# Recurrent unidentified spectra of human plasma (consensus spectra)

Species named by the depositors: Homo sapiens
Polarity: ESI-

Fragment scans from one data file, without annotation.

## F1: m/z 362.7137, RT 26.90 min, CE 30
362.7138 -- 999
168.9887 -- 51
126.9043 -- 46
318.9793 -- 30
118.9919 -- 13
255.2328 -- 11

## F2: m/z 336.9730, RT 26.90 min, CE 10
336.9724 -- 999
337.2038 -- 33
337.2737 -- 32
337.1834 -- 21
337.2383 -- 18
337.1651 -- 13
337.3105 -- 12
336.2637 -- 8
336.1907 -- 7
336.2273 -- 6

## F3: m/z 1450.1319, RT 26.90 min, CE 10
747.5645 -- 999
748.5682 -- 255
687.5435 -- 181
688.5457 -- 43

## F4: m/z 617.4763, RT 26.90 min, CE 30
617.4754 -- 999
78.9583 -- 234
364.3578 -- 156
224.0611 -- 62
235.2060 -- 58
96.9685 -- 57
335.2201 -- 54
338.3423 -- 49
261.2219 -- 44
321.3153 -- 37
390.3734 -- 32
152.9949 -- 32
313.2378 -- 31
380.3529 -- 27
339.3260 -- 26
266.2480 -- 20
586.5556 -- 11
281.2478 -- 11
279.2323 -- 9
307.2249 -- 9
319.2242 -- 7
588.5718 -- 6

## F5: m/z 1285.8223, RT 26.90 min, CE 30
285.1242 -- 999
286.1277 -- 176
253.1347 -- 72
241.1344 -- 33

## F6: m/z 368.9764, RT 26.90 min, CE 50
118.9929 -- 999
168.9896 -- 340
116.9288 -- 266
96.9604 -- 178
68.9961 -- 82
78.9591 -- 62
100.9335 -- 60
84.9387 -- 54
99.9257 -- 43
126.9049 -- 32
218.9857 -- 27

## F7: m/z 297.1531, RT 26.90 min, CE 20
297.1529 -- 999
297.2435 -- 123
296.2312 -- 6

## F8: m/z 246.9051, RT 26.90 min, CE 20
246.9049 -- 999
130.9922 -- 10

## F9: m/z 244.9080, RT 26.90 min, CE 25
244.9079 -- 999

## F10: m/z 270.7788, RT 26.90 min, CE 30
126.9049 -- 999
270.7776 -- 967
225.2221 -- 69

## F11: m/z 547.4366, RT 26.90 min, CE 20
547.4360 -- 999
271.2278 -- 6

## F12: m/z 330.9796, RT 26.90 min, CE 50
118.9924 -- 999
180.9891 -- 608
130.9924 -- 396
68.9957 -- 327
295.2460 -- 272
313.2565 -- 215
330.9792 -- 171
79.9572 -- 162
166.0631 -- 107
219.0657 -- 88
219.1019 -- 85
125.0604 -- 84
65.9984 -- 77
247.0969 -- 76
191.0707 -- 64
133.0653 -- 55
96.9922 -- 55
76.9697 -- 49
111.0447 -- 47
96.9597 -- 47
205.0499 -- 46
233.0816 -- 31
105.0172 -- 31
80.9648 -- 30
60.9749 -- 27
205.0865 -- 23
168.9887 -- 22
124.0160 -- 20
94.9801 -- 20

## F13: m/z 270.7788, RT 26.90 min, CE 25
270.7776 -- 999
126.9049 -- 497
225.2222 -- 24

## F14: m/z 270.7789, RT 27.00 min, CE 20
270.7776 -- 999
126.9049 -- 204
225.8992 -- 12
225.2219 -- 6

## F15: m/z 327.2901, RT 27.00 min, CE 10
327.2899 -- 999
327.1802 -- 11
327.2333 -- 6
326.1870 -- 5

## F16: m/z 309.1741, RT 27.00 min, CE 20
309.1739 -- 999
96.9601 -- 7

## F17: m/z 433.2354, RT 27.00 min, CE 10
433.2351 -- 999
152.9955 -- 73

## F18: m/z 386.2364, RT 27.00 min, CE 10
386.2361 -- 999
385.3468 -- 9

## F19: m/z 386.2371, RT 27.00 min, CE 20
386.2368 -- 999
385.3474 -- 8

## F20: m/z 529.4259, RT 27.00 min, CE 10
529.4252 -- 999
529.2758 -- 17
529.3887 -- 8

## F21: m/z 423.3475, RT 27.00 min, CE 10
423.3475 -- 999
422.3357 -- 23
422.3707 -- 16
423.3827 -- 6

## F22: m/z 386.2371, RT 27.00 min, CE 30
386.2369 -- 999

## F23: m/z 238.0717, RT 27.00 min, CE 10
238.0714 -- 999
223.0280 -- 20
194.0818 -- 9

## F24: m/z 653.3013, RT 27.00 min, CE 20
653.3005 -- 999
285.1255 -- 12

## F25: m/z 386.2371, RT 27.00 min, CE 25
386.2370 -- 999

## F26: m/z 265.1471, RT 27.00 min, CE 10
265.1470 -- 999

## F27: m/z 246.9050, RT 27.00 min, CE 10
246.9048 -- 999
245.9115 -- 55
246.9803 -- 31
247.1346 -- 10
246.0749 -- 8
247.1700 -- 5

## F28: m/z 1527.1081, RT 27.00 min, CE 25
687.5435 -- 999
301.2170 -- 321
688.5473 -- 205
255.2328 -- 114
168.0429 -- 74
764.5207 -- 45
303.2328 -- 42
302.2202 -- 39
279.2330 -- 36
281.2478 -- 32
257.2272 -- 30
480.3087 -- 25

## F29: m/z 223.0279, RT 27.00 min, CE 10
223.0279 -- 999
222.9383 -- 8
222.7913 -- 8
222.0443 -- 8

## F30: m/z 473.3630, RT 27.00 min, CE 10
473.3626 -- 999
473.2823 -- 96
472.3501 -- 8
